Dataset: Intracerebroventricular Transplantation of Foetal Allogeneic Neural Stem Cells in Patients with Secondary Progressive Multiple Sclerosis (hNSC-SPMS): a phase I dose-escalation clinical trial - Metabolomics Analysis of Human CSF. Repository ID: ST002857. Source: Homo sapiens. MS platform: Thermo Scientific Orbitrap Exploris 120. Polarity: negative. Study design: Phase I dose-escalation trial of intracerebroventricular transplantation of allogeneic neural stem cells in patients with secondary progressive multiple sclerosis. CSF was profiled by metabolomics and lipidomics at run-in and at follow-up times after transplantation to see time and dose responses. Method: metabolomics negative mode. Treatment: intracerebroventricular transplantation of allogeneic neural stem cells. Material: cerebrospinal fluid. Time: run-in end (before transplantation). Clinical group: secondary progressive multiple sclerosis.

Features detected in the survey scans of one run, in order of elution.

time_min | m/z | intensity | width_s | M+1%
2.88 | 391.3059 | 3.9e5 | 2 | -
2.88 | 587.3392 | 4.4e5 | 1 | -
2.88 | 366.2680 | 3.3e5 | 4 | -
2.88 | 819.5953 | 3.1e5 | 8 | -
2.88 | 868.6070 | 2.7e5 | 1 | -
2.88 | 445.2392 | 2.4e5 | 1 | -
2.88 | 103.0037 | 1.7e5 | 1 | -
2.89 | 731.0666 | 5.0e5 | 2 | -
2.89 | 894.1565 | 1.1e6 | 4 | -
2.89 | 803.1058 | 6.0e5 | 4 | 76
2.89 | 89.0244 | 5.0e5 | 17 | -
2.89 | 593.3733 | 4.3e5 | 1 | -
2.89 | 248.0800 | 3.6e5 | 1 | -
2.89 | 701.5940 | 3.3e5 | 3 | -
2.89 | 88.0040 | 2.1e5 | 9 | -
2.89 | 227.2016 | 1.7e5 | 2 | -
2.89 | 240.0772 | 1.5e5 | 2 | -
2.90 | 473.3851 | 9.7e5 | 2 | -
2.90 | 583.4945 | 4.0e5 | 2 | 31
2.90 | 702.5242 | 3.9e5 | 2 | -
2.90 | 427.2005 | 2.1e5 | 1 | -
2.90 | 778.5759 | 1.2e5 | 2 | -
2.90 | 701.5030 | 2.5e5 | 1 | 54
2.90 | 129.0557 | 1.4e5 | 4 | -
2.91 | 627.5208 | 8.1e5 | 1 | 29
2.91 | 253.2173 | 4.6e5 | 3 | -
2.91 | 803.6622 | 3.6e5 | 2 | 44
2.91 | 611.3292 | 1.8e5 | 3 | -
2.91 | 479.3377 | 1.3e5 | 2 | -
2.91 | 817.1578 | 8.9e4 | 3 | -
2.91 | 533.3519 | 7.9e5 | 2 | 38
2.91 | 701.5214 | 7.3e5 | 2 | -
2.91 | 283.2643 | 6.7e5 | 3 | -
2.91 | 407.2657 | 5.6e5 | 2 | 29
2.91 | 613.5413 | 4.5e5 | 2 | 45
2.91 | 585.5104 | 4.4e5 | 2 | 43
2.91 | 845.6157 | 3.1e5 | 3 | 62
2.91 | 617.4821 | 3.0e5 | 2 | -
2.91 | 474.3879 | 2.6e5 | 2 | -
2.91 | 163.0401 | 1.9e5 | 2 | -
2.91 | 594.3758 | 1.7e5 | 2 | -
2.91 | 103.0401 | 1.4e5 | 5 | -
2.91 | 557.4790 | 1.4e5 | 2 | -
2.91 | 702.5970 | 1.4e5 | 2 | -
2.91 | 895.1548 | 1.0e6 | 4 | 53
2.91 | 534.4094 | 9.3e5 | 4 | 16
2.91 | 609.5099 | 5.5e5 | 2 | -
2.91 | 449.2578 | 5.4e5 | 2 | -
2.91 | 519.3907 | 5.0e5 | 5 | 34
2.91 | 537.0776 | 4.7e5 | 1 | 19
2.91 | 611.3835 | 3.0e5 | 2 | 53
2.91 | 115.0401 | 1.4e5 | 2 | -
2.91 | 171.1027 | 1.3e5 | 3 | -
2.91 | 121.0295 | 1.1e5 | 4 | -
2.91 | 150.0092 | 7.2e4 | 4 | -
2.92 | 371.0659 | 1.1e6 | 2 | 19
2.92 | 524.1117 | 5.2e5 | 4 | -
2.92 | 613.0756 | 3.6e5 | 2 | 50
2.92 | 326.1876 | 2.5e5 | 7 | -
2.92 | 160.0378 | 1.5e5 | 1 | -
2.92 | 285.0832 | 1.3e5 | 2 | -
2.92 | 171.1391 | 1.0e5 | 2 | -
2.92 | 597.5102 | 1.0e5 | 1 | -
2.92 | 240.0810 | 1.0e5 | 4 | -
2.92 | 134.0472 | 8.5e4 | 8 | -
2.92 | 557.0593 | 7.5e4 | 3 | -
2.92 | 748.1471 | 7.3e5 | 1 | 65
2.92 | 587.3395 | 3.6e5 | 2 | 38
2.92 | 868.1878 | 2.6e5 | 2 | -
2.92 | 739.1024 | 2.0e5 | 1 | 45
2.92 | 957.1514 | 1.2e5 | 2 | 87
2.92 | 803.0869 | 1.0e5 | 1 | -
2.92 | 677.4490 | 8.5e4 | 2 | -
2.93 | 136.8917 | 6.3e5 | 5 | -
2.93 | 443.2420 | 4.8e5 | 3 | 29
2.93 | 929.1328 | 4.3e5 | 3 | 90
2.93 | 275.0544 | 2.8e5 | 2 | -
2.93 | 441.2630 | 1.7e5 | 2 | -
2.93 | 172.9579 | 1.4e5 | 1 | -
2.93 | 293.1793 | 1.2e5 | 4 | -
2.93 | 882.0833 | 1.1e5 | 2 | 68
2.93 | 327.2541 | 1.1e5 | 1 | -
2.93 | 664.1049 | 9.0e4 | 2 | -
2.93 | 167.0201 | 9.0e4 | 3 | -
2.93 | 649.1067 | 8.5e4 | 3 | -
2.93 | 536.3808 | 2.6e5 | 2 | 30
2.93 | 501.0860 | 2.4e5 | 6 | -
2.93 | 166.9937 | 2.3e5 | 23 | -
2.93 | 341.1740 | 1.5e5 | 6 | -
2.93 | 663.1043 | 1.2e5 | 3 | -
2.93 | 277.0513 | 1.1e5 | 6 | -
2.93 | 871.1852 | 1.1e5 | 1 | -
2.93 | 201.9575 | 1.1e5 | 5 | -
2.93 | 576.1068 | 8.2e4 | 4 | -
2.93 | 581.0493 | 7.1e4 | 2 | -
2.94 | 366.2686 | 5.3e5 | 7 | -
2.94 | 818.5916 | 4.6e5 | 8 | -
2.94 | 417.3406 | 3.8e5 | 7 | 33
2.94 | 305.1974 | 3.3e5 | 7 | -
2.94 | 838.1606 | 2.4e5 | 2 | 71
2.94 | 449.2945 | 1.5e5 | 5 | -
2.94 | 820.5628 | 1.3e5 | 3 | -
2.94 | 225.0077 | 1.1e5 | 6 | -
2.94 | 312.0988 | 9.7e4 | 4 | -
2.94 | 917.0599 | 9.5e4 | 1 | -
2.94 | 349.0551 | 9.3e4 | 4 | -
2.94 | 357.1047 | 9.1e4 | 2 | -
2.94 | 266.1513 | 8.1e4 | 4 | -
2.94 | 665.1025 | 7.6e4 | 2 | -
2.94 | 629.0990 | 7.0e4 | 2 | -
2.94 | 653.0889 | 6.3e4 | 5 | -
2.94 | 141.0169 | 1.1e6 | 6 | -
2.94 | 132.8679 | 1.1e6 | 26 | -
2.94 | 126.9050 | 6.7e5 | 6 | -
2.94 | 248.5817 | 1.4e5 | 6 | -
2.94 | 425.0710 | 1.2e5 | 6 | -
2.94 | 526.1093 | 1.2e5 | 2 | -
2.94 | 167.8367 | 9.4e4 | 6 | -
2.94 | 168.9894 | 9.0e4 | 7 | -
2.94 | 871.1635 | 8.9e4 | 2 | -
2.94 | 477.0746 | 8.9e4 | 4 | -
2.94 | 523.0620 | 8.0e4 | 2 | -
2.95 | 811.1421 | 7.6e5 | 3 | 74
2.95 | 885.1120 | 1.4e5 | 2 | 85
2.95 | 631.0781 | 1.3e5 | 2 | -
2.95 | 137.8919 | 1.2e5 | 2 | -
2.95 | 505.0515 | 1.1e5 | 2 | -
2.95 | 599.0784 | 8.7e4 | 2 | -
2.95 | 329.2883 | 7.6e4 | 7 | -
2.95 | 685.1155 | 1.1e6 | 3 | 62
2.95 | 857.0929 | 5.3e5 | 2 | 85
2.95 | 595.1020 | 4.2e5 | 2 | 49
2.95 | 733.0640 | 2.4e5 | 2 | -
2.95 | 655.1229 | 1.9e5 | 1 | 56
2.95 | 884.1122 | 1.4e5 | 2 | -
2.95 | 403.3248 | 9.3e4 | 7 | -
2.95 | 118.9696 | 6.2e4 | 4 | -
2.95 | 112.9993 | 6.1e4 | 3 | -
2.96 | 511.1083 | 9.2e5 | 1 | 34
2.96 | 535.1529 | 5.6e5 | 1 | 33
2.96 | 821.1165 | 4.6e5 | 2 | 65
2.96 | 732.0668 | 2.7e5 | 2 | -
2.96 | 723.1074 | 1.3e5 | 2 | 58
2.96 | 377.2992 | 1.1e5 | 3 | -
2.96 | 351.2027 | 1.0e5 | 7 | -
2.96 | 418.3255 | 8.0e4 | 7 | -
2.96 | 647.1272 | 7.6e4 | 2 | -
2.96 | 187.0976 | 7.6e4 | 3 | -
2.96 | 836.1327 | 6.4e4 | 2 | -
2.96 | 393.2959 | 6.1e4 | 6 | -
2.96 | 101.0244 | 1.8e5 | 5 | -
2.96 | 816.1379 | 1.1e5 | 2 | -
2.96 | 393.2777 | 8.4e4 | 6 | -
2.96 | 142.0203 | 7.0e4 | 5 | -
2.96 | 654.1441 | 1.3e5 | 6 | -
2.97 | 161.9136 | 1.3e5 | 6 | -
2.97 | 877.5089 | 7.3e4 | 4 | -
2.97 | 143.9915 | 6.4e4 | 5 | -
2.97 | 424.0739 | 6.2e4 | 5 | -
2.97 | 65.0145 | 4.5e5 | 7 | -
2.97 | 447.0640 | 2.9e5 | 6 | 32
2.97 | 125.9003 | 1.3e5 | 4 | -
2.97 | 93.0206 | 1.1e5 | 5 | -
2.97 | 171.1390 | 7.9e4 | 3 | -
2.97 | 84.9512 | 6.2e4 | 2 | -
2.98 | 374.0440 | 3.4e5 | 2 | -
2.98 | 727.1789 | 1.7e5 | 3 | 70
2.98 | 217.8539 | 1.3e5 | 4 | -
2.98 | 773.2043 | 1.0e5 | 5 | 72
2.98 | 300.0259 | 9.0e4 | 6 | -
2.98 | 721.1285 | 8.0e5 | 2 | 43
2.98 | 687.1674 | 4.0e5 | 4 | 34
2.98 | 445.0847 | 3.9e5 | 2 | 27
2.98 | 748.1464 | 2.9e5 | 1 | 49
2.98 | 802.1088 | 2.9e5 | 4 | -
2.98 | 375.0421 | 2.8e5 | 2 | -
2.98 | 707.0767 | 1.5e5 | 1 | -
2.98 | 726.1429 | 1.4e5 | 4 | 32
2.98 | 519.1037 | 1.0e5 | 6 | -
2.98 | 387.0972 | 1.0e5 | 6 | -
2.98 | 587.1063 | 8.8e4 | 3 | -
2.98 | 734.1741 | 8.7e4 | 4 | -
2.98 | 797.1653 | 8.0e4 | 3 | -
2.98 | 178.0669 | 6.6e4 | 3 | -
2.99 | 371.0659 | 8.9e5 | 2 | 25
2.99 | 726.1781 | 2.3e5 | 4 | -
2.99 | 507.0855 | 1.2e5 | 2 | -
2.99 | 463.0955 | 9.3e4 | 1 | -
2.99 | 655.1411 | 8.5e4 | 4 | -
2.99 | 71.0139 | 7.2e4 | 5 | -
2.99 | 209.0127 | 3.0e5 | 2 | -
2.99 | 401.2908 | 1.9e5 | 3 | 35
2.99 | 431.0690 | 1.2e5 | 3 | -
2.99 | 873.1421 | 7.7e4 | 4 | -
2.99 | 882.0834 | 6.7e4 | 2 | -
3.00 | 415.3066 | 1.3e6 | 3 | 27
3.00 | 267.2330 | 6.3e5 | 3 | 21
3.00 | 801.1080 | 4.7e5 | 4 | -
3.00 | 391.2622 | 3.7e5 | 3 | 27
3.00 | 136.8633 | 3.1e5 | 7 | -
3.00 | 653.1435 | 2.3e5 | 6 | -
3.00 | 955.1214 | 1.6e5 | 10 | 61
3.00 | 869.1646 | 1.2e5 | 2 | -
3.00 | 785.0719 | 8.0e4 | 2 | -
3.00 | 135.0426 | 7.3e4 | 6 | -
3.00 | 820.5996 | 6.7e4 | 5 | -
3.00 | 535.4024 | 6.7e4 | 2 | -
3.00 | 248.0800 | 4.4e5 | 22 | -
3.00 | 357.0138 | 1.2e5 | 2 | -
3.00 | 645.1304 | 9.0e4 | 5 | -
3.00 | 392.3172 | 8.6e4 | 6 | -
3.00 | 783.0737 | 8.1e4 | 2 | -
3.00 | 502.0872 | 8.0e4 | 1 | -
3.00 | 631.0786 | 6.7e4 | 2 | -
3.00 | 343.1708 | 6.2e4 | 4 | -
3.00 | 795.1473 | 1.2e5 | 3 | -
3.00 | 957.1518 | 6.2e4 | 1 | -
3.00 | 222.1248 | 6.2e4 | 4 | -
3.01 | 381.2592 | 9.4e4 | 1 | -
3.01 | 870.1650 | 6.8e4 | 4 | -
3.01 | 403.3065 | 5.9e5 | 2 | 21
3.01 | 379.2621 | 2.4e5 | 2 | -
3.01 | 797.1446 | 1.1e5 | 2 | -
3.01 | 526.1099 | 6.7e4 | 2 | -
3.01 | 919.0579 | 6.5e4 | 2 | -
3.01 | 875.1427 | 6.4e4 | 3 | -
3.01 | 375.0247 | 6.1e4 | 4 | -
3.02 | 857.0929 | 4.4e5 | 2 | 82
3.02 | 822.1169 | 2.9e5 | 2 | -
3.02 | 884.1120 | 1.7e5 | 1 | -
3.02 | 862.0891 | 1.2e5 | 1 | -
3.02 | 656.0702 | 9.2e4 | 3 | -
3.02 | 127.8973 | 6.5e4 | 5 | -
3.03 | 672.1549 | 3.3e5 | 2 | -
3.03 | 599.0604 | 2.0e5 | 2 | 59
3.03 | 437.0248 | 1.9e5 | 1 | -
3.03 | 604.0869 | 1.7e5 | 2 | 63
3.03 | 453.0373 | 1.6e5 | 2 | -
3.03 | 701.1648 | 1.5e5 | 2 | 64
3.03 | 110.9758 | 7.7e4 | 16 | -
3.04 | 509.0645 | 6.8e5 | 2 | 35
3.04 | 567.0882 | 3.9e5 | 2 | 46
3.04 | 725.1261 | 2.3e5 | 2 | 69
3.04 | 304.9642 | 2.3e5 | 2 | -
3.04 | 579.0416 | 9.6e4 | 2 | -
3.04 | 495.0487 | 8.7e4 | 1 | -
3.04 | 147.0187 | 8.4e4 | 6 | -
3.04 | 126.9647 | 7.4e5 | 30 | -
3.04 | 539.0934 | 4.8e5 | 2 | 38
3.04 | 727.0745 | 2.5e5 | 2 | 56
3.04 | 732.1342 | 1.3e5 | 2 | -
3.04 | 696.1490 | 1.1e5 | 2 | -
3.04 | 699.1479 | 1.0e5 | 2 | -
3.05 | 603.0860 | 3.1e5 | 2 | -
3.05 | 745.1173 | 2.8e5 | 1 | -
3.05 | 805.0670 | 2.0e5 | 3 | 63
3.05 | 93.0207 | 1.6e5 | 8 | -
3.05 | 673.1524 | 1.4e5 | 2 | -
3.05 | 639.1279 | 1.0e5 | 9 | -
3.05 | 261.9846 | 9.8e4 | 15 | -
3.05 | 601.0588 | 8.5e4 | 2 | -
3.05 | 655.0684 | 1.9e5 | 3 | -
3.05 | 747.1164 | 1.7e5 | 1 | -
3.05 | 807.1077 | 8.2e4 | 3 | -
3.05 | 786.1452 | 1.2e5 | 2 | -
3.05 | 582.1409 | 7.5e4 | 2 | -
3.06 | 661.1254 | 2.0e5 | 1 | -
3.06 | 524.1347 | 1.1e5 | 2 | -
3.06 | 811.1424 | 1.3e6 | 2 | 80
3.06 | 806.1345 | 1.0e6 | 2 | 67
3.06 | 795.1474 | 6.7e5 | 2 | 67
3.06 | 821.1168 | 5.2e5 | 2 | 59
3.06 | 579.0701 | 4.6e5 | 2 | 47
3.06 | 838.1610 | 3.0e5 | 3 | 80
3.06 | 881.0825 | 2.6e5 | 2 | 75
3.06 | 535.1528 | 2.1e5 | 1 | -
3.06 | 917.0598 | 1.9e5 | 1 | -
3.06 | 581.0499 | 1.6e5 | 3 | -
3.06 | 919.0580 | 1.5e5 | 1 | 71
3.06 | 759.1705 | 1.5e5 | 2 | -
3.06 | 248.5817 | 1.3e5 | 5 | -
3.06 | 893.1009 | 1.3e5 | 3 | -
3.06 | 160.9375 | 1.2e5 | 4 | -
3.06 | 611.3837 | 9.7e4 | 5 | -
3.06 | 734.0955 | 9.6e4 | 2 | -
3.06 | 227.2017 | 8.1e4 | 13 | -
3.06 | 703.1179 | 7.0e4 | 2 | -
3.07 | 669.1206 | 1.4e6 | 2 | 61
3.07 | 707.0766 | 4.9e5 | 2 | 52
3.07 | 522.1374 | 4.0e5 | 5 | -
3.07 | 822.1661 | 1.6e5 | 2 | 53
3.07 | 653.0873 | 1.4e5 | 2 | 55
3.07 | 775.1657 | 1.4e5 | 2 | 75
3.07 | 701.5942 | 1.3e5 | 4 | -
3.07 | 761.1686 | 1.0e5 | 2 | -
3.07 | 222.1248 | 9.3e4 | 4 | -
3.07 | 735.0957 | 8.9e4 | 1 | -
3.07 | 869.6109 | 7.5e4 | 4 | -
3.07 | 266.1513 | 6.7e4 | 13 | -
3.07 | 418.3254 | 6.6e4 | 5 | -
3.07 | 727.1030 | 4.9e5 | 3 | 32
3.07 | 750.1270 | 4.0e5 | 3 | 58
3.07 | 312.1721 | 1.8e5 | 14 | -
3.07 | 431.0327 | 1.7e5 | 4 | -
3.07 | 125.9003 | 1.2e5 | 5 | -
3.07 | 299.0809 | 1.1e5 | 5 | -
3.07 | 867.1867 | 8.4e4 | 5 | -
3.07 | 392.3174 | 8.2e4 | 5 | -
3.07 | 807.0663 | 8.2e4 | 2 | -
3.07 | 133.9918 | 7.7e4 | 14 | -
3.07 | 741.1604 | 7.3e4 | 2 | -
3.07 | 846.6198 | 6.7e4 | 4 | -
3.07 | 653.4591 | 6.5e4 | 2 | -
3.07 | 284.2676 | 6.5e4 | 12 | -
3.07 | 465.1440 | 6.4e4 | 1 | -
3.07 | 163.0397 | 6.1e4 | 1 | -
3.08 | 116.9724 | 1.5e5 | 12 | -
3.08 | 704.1184 | 6.9e4 | 1 | -
3.08 | 128.9330 | 6.4e4 | 11 | -
3.08 | 160.9374 | 1.3e5 | 2 | -
3.09 | 141.0169 | 1.2e6 | 5 | -
3.09 | 845.6105 | 1.4e5 | 5 | -
3.09 | 377.2992 | 7.7e4 | 11 | -
3.09 | 474.3879 | 6.7e4 | 5 | -
3.09 | 629.0992 | 6.7e4 | 4 | -
3.09 | 424.0737 | 6.5e4 | 5 | -
3.09 | 155.0018 | 5.3e5 | 4 | -
3.09 | 505.0516 | 1.5e5 | 6 | -
3.09 | 129.0557 | 1.3e5 | 6 | -
3.09 | 869.1653 | 1.1e5 | 6 | -
3.09 | 804.5759 | 1.1e5 | 3 | -
3.09 | 149.0608 | 8.5e4 | 5 | -
3.09 | 871.1659 | 8.2e4 | 4 | -
3.09 | 594.3755 | 7.9e4 | 5 | -
3.09 | 171.1027 | 7.8e4 | 11 | -
3.09 | 366.2686 | 7.1e5 | 11 | 11
3.09 | 221.1214 | 6.5e5 | 11 | -
3.09 | 534.4095 | 5.2e5 | 5 | 16
3.09 | 445.1392 | 4.9e5 | 2 | 26
3.09 | 299.0988 | 3.1e5 | 5 | -
3.09 | 523.0623 | 2.3e5 | 2 | 48
3.09 | 87.0088 | 1.8e5 | 11 | -
3.09 | 377.2903 | 1.2e5 | 11 | -
3.09 | 509.1184 | 1.1e5 | 5 | -
3.10 | 745.1180 | 2.1e5 | 2 | 37
3.10 | 161.0455 | 1.5e5 | 9 | -
3.10 | 781.0943 | 1.5e5 | 1 | 62
3.10 | 425.1854 | 9.7e4 | 12 | -
3.10 | 520.3937 | 9.0e4 | 5 | -
3.10 | 359.0475 | 7.2e4 | 3 | -
3.10 | 857.0932 | 1.3e6 | 2 | 72
3.10 | 391.3060 | 6.9e5 | 11 | -
3.10 | 821.1166 | 6.8e5 | 2 | 74
3.10 | 91.0221 | 6.5e5 | 10 | -
3.10 | 365.2185 | 6.3e5 | 5 | -
3.10 | 819.5952 | 2.4e5 | 5 | -
3.10 | 884.1119 | 2.3e5 | 2 | 75
3.10 | 939.0521 | 1.0e5 | 1 | 77
3.10 | 465.3073 | 9.3e4 | 6 | -
3.10 | 656.0689 | 8.5e4 | 2 | -
3.10 | 168.9894 | 7.9e4 | 13 | -
3.10 | 241.2173 | 7.6e4 | 10 | -
3.10 | 375.0247 | 6.9e4 | 5 | -
3.10 | 142.0203 | 6.9e4 | 3 | -
3.10 | 240.0810 | 6.5e4 | 4 | -
3.10 | 128.0354 | 6.5e4 | 7 | -
3.11 | 385.1180 | 4.8e5 | 2 | -
3.11 | 166.0405 | 4.7e5 | 8 | -
3.11 | 305.1974 | 4.7e5 | 11 | -
3.11 | 371.0658 | 4.1e5 | 2 | 26
3.11 | 65.0145 | 4.0e5 | 11 | -
3.11 | 167.0377 | 2.8e5 | 11 | -
3.11 | 449.2945 | 1.4e5 | 5 | -
3.11 | 389.0766 | 1.0e5 | 5 | -
3.11 | 421.0948 | 9.5e4 | 2 | -
3.11 | 240.0772 | 8.5e4 | 12 | -
3.11 | 163.0401 | 8.4e4 | 9 | -
3.11 | 315.0579 | 7.9e4 | 4 | -
3.11 | 157.1234 | 6.3e4 | 9 | -
3.11 | 291.2000 | 6.0e4 | 7 | -
3.11 | 379.2621 | 1.3e6 | 1 | 26
3.11 | 224.0280 | 9.1e5 | 3 | 6
3.11 | 299.0264 | 7.2e5 | 2 | -
3.11 | 519.3907 | 2.8e5 | 12 | -
3.11 | 505.1060 | 1.8e5 | 1 | -
3.11 | 241.0390 | 1.8e5 | 2 | -
3.11 | 481.0615 | 1.3e5 | 1 | -
3.11 | 387.1150 | 1.0e5 | 2 | -
3.11 | 301.0232 | 9.1e4 | 3 | -
3.11 | 372.2940 | 8.2e4 | 6 | -
3.11 | 357.0140 | 7.1e4 | 4 | -
3.11 | 207.1058 | 6.1e4 | 5 | -
3.12 | 445.0848 | 1.3e6 | 2 | 26
3.12 | 598.1306 | 2.4e5 | 2 | -
3.12 | 491.3590 | 2.0e5 | 2 | -
3.12 | 300.0258 | 1.4e5 | 2 | -
3.12 | 467.3146 | 1.3e5 | 2 | -
3.12 | 293.1793 | 1.0e5 | 10 | -
3.12 | 448.0638 | 6.1e4 | 2 | -
3.13 | 614.1254 | 8.4e5 | 1 | 34
